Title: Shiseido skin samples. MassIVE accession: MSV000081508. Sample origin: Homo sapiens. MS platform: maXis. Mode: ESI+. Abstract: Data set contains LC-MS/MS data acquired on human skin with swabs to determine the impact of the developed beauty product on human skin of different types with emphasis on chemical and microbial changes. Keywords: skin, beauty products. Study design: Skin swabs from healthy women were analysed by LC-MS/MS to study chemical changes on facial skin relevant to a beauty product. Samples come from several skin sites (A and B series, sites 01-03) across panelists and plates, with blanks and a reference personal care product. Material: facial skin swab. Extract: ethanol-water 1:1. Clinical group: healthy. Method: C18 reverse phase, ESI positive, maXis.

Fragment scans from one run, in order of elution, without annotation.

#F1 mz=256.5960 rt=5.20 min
W below 8%: m/z 84.957, 119.086, 219.055, 237.092
M 8-33%: m/z 110.067, 116.986, 136.064, 140.988, 155.006, 156.042, 156.074, 157.013, 163.061, 174.995, 177.003, 178.056, 191.022, 203.022, 210.050, 227.081, 228.080, 235.093, 239.154, 240.152, 245.019, 246.103, 247.098, 253.067, 253.082, 254.972, 255.088
S above 33% of base peak: m/z 135.081, 169.049, 236.088, 245.092, 254.096

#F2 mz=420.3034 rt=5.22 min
M 8-33%: m/z 104.078, 121.032, 131.109, 185.048, 227.180, 246.193, 250.217, 266.164, 287.045, 347.837, 395.300, 410.303
S above 33% of base peak: m/z 89.058, 94.073, 101.059, 103.077, 117.091, 133.085, 135.118, 177.109, 183.130, 205.041, 224.109, 240.914, 249.044, 260.113, 268.189, 280.188, 293.206, 299.154, 320.231, 355.243, 402.302, 403.300, 417.041, 418.700

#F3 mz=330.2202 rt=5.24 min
W below 8%: m/z 95.088, 113.026, 148.034, 149.069, 149.091, 159.072, 163.145, 183.174, 203.136, 208.210, 257.011, 257.105, 259.195, 265.217, 268.956, 269.045, 278.926, 290.892, 293.211, 302.895, 308.914, 312.201, 313.225, 325.140, 328.370
M 8-33%: m/z 102.055
S above 33% of base peak: m/z 130.049, 148.061

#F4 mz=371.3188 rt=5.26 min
M 8-33%: m/z 269.266
S above 33% of base peak: m/z 268.262

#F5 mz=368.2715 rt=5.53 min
W below 8%: m/z 112.111, 193.154, 210.188, 305.268, 352.280, 359.866
M 8-33%: m/z 304.263, 351.271, 366.262, 368.276
S above 33% of base peak: m/z 350.268

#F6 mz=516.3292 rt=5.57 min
M 8-33%: m/z 87.080, 101.059, 118.093, 121.088, 131.068, 131.104, 134.089, 143.101, 161.118, 165.105, 172.117, 173.117, 175.131, 177.110, 191.128, 205.145, 207.155, 219.154, 223.154, 235.147, 249.170, 263.182, 351.236, 360.200, 368.231, 381.249, 461.264, 505.297, 507.499, 513.799, 514.295
S above 33% of base peak: m/z 89.059, 103.075, 117.090, 133.086, 147.100

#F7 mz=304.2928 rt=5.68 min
W below 8%: m/z 149.151, 212.268, 245.150, 292.810
M 8-33%: m/z 92.062
S above 33% of base peak: m/z 91.054, 212.236

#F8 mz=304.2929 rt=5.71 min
W below 8%: m/z 92.058, 117.061, 162.099, 163.003, 171.115, 172.887, 195.175, 213.239, 221.080, 231.928, 245.053, 248.994, 278.086, 296.105, 302.277
M 8-33%: m/z 91.054, 212.236
S above 33% of base peak: m/z 304.297

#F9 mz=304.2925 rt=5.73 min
W below 8%: m/z 92.081, 118.013, 277.091
M 8-33%: m/z 95.086, 109.101, 125.091, 137.065, 149.055, 151.035, 203.127, 211.059, 243.895, 255.081, 275.155, 285.277, 296.710
S above 33% of base peak: m/z 212.237

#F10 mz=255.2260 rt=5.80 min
W below 8%: m/z 123.114
M 8-33%: m/z 109.109, 111.083, 112.085, 135.115, 136.116, 152.156, 153.133, 157.117, 157.155, 164.151, 192.083, 195.211, 220.211, 223.930, 235.196, 237.276, 239.093
S above 33% of base peak: m/z 95.084, 115.075, 125.095, 133.083, 139.112, 143.104, 163.145, 167.151, 172.945, 176.982, 219.213, 237.219, 239.151

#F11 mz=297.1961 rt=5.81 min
M 8-33%: m/z 230.064, 234.761, 266.995, 283.184
S above 33% of base peak: m/z 83.083, 163.152, 218.807, 219.229, 229.070, 237.224, 254.112, 267.907, 273.128, 274.134, 280.004, 295.212

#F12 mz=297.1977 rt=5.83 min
M 8-33%: m/z 229.104, 241.196
S above 33% of base peak: m/z 93.072, 95.080, 169.101, 210.217, 225.077, 252.908, 255.232, 259.056, 274.024, 276.131, 280.255, 288.924, 295.180, 295.229

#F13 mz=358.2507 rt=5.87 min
W below 8%: m/z 106.051, 131.051, 148.101, 148.122, 149.069, 149.095, 150.069, 161.130, 212.203, 262.920, 297.261, 307.346, 312.252, 340.241, 341.252, 348.999, 349.042
M 8-33%: m/z 102.053, 211.204
S above 33% of base peak: m/z 130.049, 148.060

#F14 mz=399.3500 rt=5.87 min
W below 8%: m/z 93.062, 95.086, 125.024, 296.358, 298.293, 376.664, 397.248
M 8-33%: m/z 297.297
S above 33% of base peak: m/z 296.294

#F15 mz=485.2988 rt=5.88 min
M 8-33%: m/z 145.120, 179.123, 237.221, 483.231
S above 33% of base peak: m/z 81.031, 83.084, 89.055, 103.075, 105.069, 117.089, 131.107, 147.099, 161.118, 174.086, 205.141, 213.181, 227.122, 230.150, 237.168, 263.181, 354.803, 358.224, 407.369, 417.262, 440.842, 441.306, 444.870, 448.869

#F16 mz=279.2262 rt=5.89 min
W below 8%: m/z 95.103, 111.095, 121.099, 124.155, 149.023, 159.025, 159.108, 161.139, 183.133, 192.907, 196.144, 205.158, 209.153, 217.192, 220.170, 237.184, 240.918, 241.182, 242.201, 243.137, 243.222, 259.162
M 8-33%: m/z 81.073, 95.087, 109.101, 123.112, 133.101, 135.125, 137.129, 151.144, 173.131, 179.142, 242.897, 261.219, 277.215
S above 33% of base peak: m/z 279.229

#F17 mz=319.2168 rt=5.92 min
W below 8%: m/z 217.184, 217.886, 239.070, 247.126, 258.928, 273.137, 273.200, 291.964, 295.181, 299.288, 308.910
M 8-33%: m/z 165.130, 171.115, 301.212
S above 33% of base peak: m/z 319.221

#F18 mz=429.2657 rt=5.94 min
W below 8%: m/z 107.084, 137.136, 216.123, 224.929, 287.144, 311.192, 329.210, 356.167, 393.249
M 8-33%: m/z 96.085, 121.039, 135.112, 147.117, 158.078, 231.182, 247.135, 248.110, 273.844, 275.145, 306.078, 306.873, 309.082, 314.794, 352.873, 372.200, 375.337, 387.194, 391.323, 395.282, 395.873, 406.212, 410.908, 412.273, 413.225, 427.270
S above 33% of base peak: m/z 411.263

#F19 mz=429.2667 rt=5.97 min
W below 8%: m/z 193.054, 204.010, 215.184, 271.185, 273.115, 293.175, 364.180, 395.292, 413.098, 427.749
M 8-33%: m/z 107.086, 121.029, 121.048, 189.005, 225.148, 231.095, 256.983, 279.238, 279.346, 287.135, 311.199, 350.948, 353.186, 370.137, 370.864, 373.215, 374.034, 375.112, 395.885, 405.309, 410.262, 412.263, 419.175, 420.158, 427.313
S above 33% of base peak: m/z 411.268

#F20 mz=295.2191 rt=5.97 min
W below 8%: m/z 133.095, 173.128, 247.151, 255.175, 255.234, 255.928, 293.209
M 8-33%: m/z 111.013, 149.006, 205.091, 215.100, 256.963, 260.915, 276.936, 277.224, 279.152
S above 33% of base peak: m/z 295.222

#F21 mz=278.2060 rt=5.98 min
W below 8%: m/z 112.089, 208.125
M 8-33%: m/z 91.054, 93.070, 109.104, 119.084, 135.082, 163.143, 166.078, 191.146, 194.910, 222.117, 222.177, 223.165, 237.032, 245.066, 248.933, 255.941, 266.953
S above 33% of base peak: m/z 187.150, 278.208

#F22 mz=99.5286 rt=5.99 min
M 8-33%: m/z 97.028
S above 33% of base peak: m/z 88.023

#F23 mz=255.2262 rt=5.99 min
W below 8%: m/z 222.890, 248.750
M 8-33%: m/z 85.113, 99.079, 115.076, 117.999, 129.091, 137.127, 157.121, 167.137, 193.003, 199.170, 220.207, 237.148, 238.980, 239.176, 240.154, 241.934, 247.136
S above 33% of base peak: m/z 139.112, 153.125, 219.206, 237.222

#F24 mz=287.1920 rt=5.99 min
W below 8%: m/z 109.063, 141.063, 176.004, 206.160, 236.058, 280.102
M 8-33%: m/z 184.946, 213.052, 267.124, 285.222
S above 33% of base peak: m/z 287.196

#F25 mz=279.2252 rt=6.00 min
W below 8%: m/z 107.085, 119.082, 124.120, 135.084, 137.118, 156.102, 159.115, 177.123, 177.166, 179.147, 187.148, 191.146, 196.150, 203.082, 207.140, 209.157, 221.224, 223.186, 225.885, 254.869, 257.118, 261.908, 267.944, 269.913
M 8-33%: m/z 82.081, 95.085, 109.100, 137.135, 169.118, 173.133, 181.121, 233.901, 243.206, 251.077, 257.942
S above 33% of base peak: m/z 279.229

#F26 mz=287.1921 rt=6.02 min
W below 8%: m/z 227.020, 227.187, 239.879, 270.917, 271.226, 278.925, 282.954
S above 33% of base peak: m/z 287.195

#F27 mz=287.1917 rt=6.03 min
M 8-33%: m/z 202.114
S above 33% of base peak: m/z 83.084, 179.099, 179.182, 199.165, 253.215, 271.223, 277.096, 285.258

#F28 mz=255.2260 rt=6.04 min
W below 8%: m/z 107.083, 115.076, 127.108, 140.120, 145.018, 163.151, 168.152, 171.133, 238.227, 238.791
M 8-33%: m/z 95.085, 109.099, 111.081, 123.116, 133.099, 135.116, 139.104, 143.111, 149.132, 154.131, 157.161, 165.169, 185.144, 209.914, 220.214, 239.217, 247.055, 255.224
S above 33% of base peak: m/z 219.211, 237.218

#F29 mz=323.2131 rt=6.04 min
W below 8%: m/z 185.131, 252.081, 262.222, 269.975, 277.101, 278.900, 305.244
M 8-33%: m/z 234.941, 287.200, 308.885, 315.104
S above 33% of base peak: m/z 321.242, 323.218

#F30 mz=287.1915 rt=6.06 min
W below 8%: m/z 95.087
M 8-33%: m/z 77.062, 215.204, 217.077, 227.176, 233.065, 243.062, 272.081, 273.139, 273.785
S above 33% of base peak: m/z 152.062, 171.140, 179.174, 197.188, 249.218, 271.222, 285.296

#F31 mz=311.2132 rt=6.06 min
S above 33% of base peak: m/z 107.085, 125.096, 131.002, 133.093, 237.221, 247.071, 249.169, 252.127, 266.946, 283.899, 287.888, 293.217, 295.220, 308.899, 309.241

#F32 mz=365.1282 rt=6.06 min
W below 8%: m/z 103.075, 163.073, 164.087, 184.062, 193.948, 210.153, 232.116, 243.283, 247.115, 257.253, 303.149, 307.143, 307.228, 324.899, 325.202, 327.156, 327.875, 335.235, 335.854, 340.028, 342.721, 346.264, 347.201, 351.152, 363.247, 363.284
S above 33% of base peak: m/z 365.133

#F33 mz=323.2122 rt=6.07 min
W below 8%: m/z 273.212
M 8-33%: m/z 126.058, 157.082, 167.021, 171.115, 172.091, 260.908, 277.098, 286.187, 288.199, 302.201, 311.068
S above 33% of base peak: m/z 287.201, 321.238

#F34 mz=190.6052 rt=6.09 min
M 8-33%: m/z 107.085, 131.002, 150.164
S above 33% of base peak: m/z 148.081, 154.077, 155.815, 163.079, 167.024, 171.996, 173.104, 174.972, 179.099, 185.035

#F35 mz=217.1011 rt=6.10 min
W below 8%: m/z 182.228
M 8-33%: m/z 163.145, 172.097, 182.104, 200.923
S above 33% of base peak: m/z 217.105

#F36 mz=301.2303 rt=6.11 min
W below 8%: m/z 191.175, 254.905
M 8-33%: m/z 121.097, 123.113, 180.991, 187.111, 250.944, 299.119
S above 33% of base peak: m/z 81.053, 109.101, 118.083, 167.132, 183.173, 209.189, 210.194, 217.175, 218.131, 227.200, 239.100, 245.234, 246.229, 272.889, 283.226

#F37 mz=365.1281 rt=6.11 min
M 8-33%: m/z 363.201
S above 33% of base peak: m/z 117.051, 133.105, 136.007, 147.118, 168.139, 217.155, 236.866, 243.097, 251.077, 320.294, 320.830, 322.167, 327.188, 330.242, 347.186, 350.846, 353.092, 363.248

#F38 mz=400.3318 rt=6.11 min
W below 8%: m/z 84.077, 283.253
M 8-33%: m/z 144.102, 169.042, 187.155, 230.982, 232.939, 243.218, 262.219, 307.188, 317.172, 324.207, 341.357, 341.791, 342.287, 350.189, 355.150, 363.198, 380.946
S above 33% of base peak: m/z 109.099, 110.093, 151.113, 169.008, 197.050, 199.068, 212.917, 296.293, 299.161, 341.280, 355.213, 373.229, 373.349

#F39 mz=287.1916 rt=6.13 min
M 8-33%: m/z 211.201, 225.080, 250.862, 261.061, 285.247
S above 33% of base peak: m/z 76.041, 109.109, 125.127, 195.000, 213.213, 218.937, 220.936, 234.964

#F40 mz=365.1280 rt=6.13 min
W below 8%: m/z 90.982, 97.099, 112.109, 120.100, 181.055, 235.083, 235.741, 295.145, 297.237, 303.051, 320.335, 331.207, 352.003, 363.121
M 8-33%: m/z 91.063, 121.099, 122.055, 158.115, 191.181, 209.072, 276.194, 305.206, 313.139, 320.299, 330.216, 363.251
S above 33% of base peak: m/z 365.133
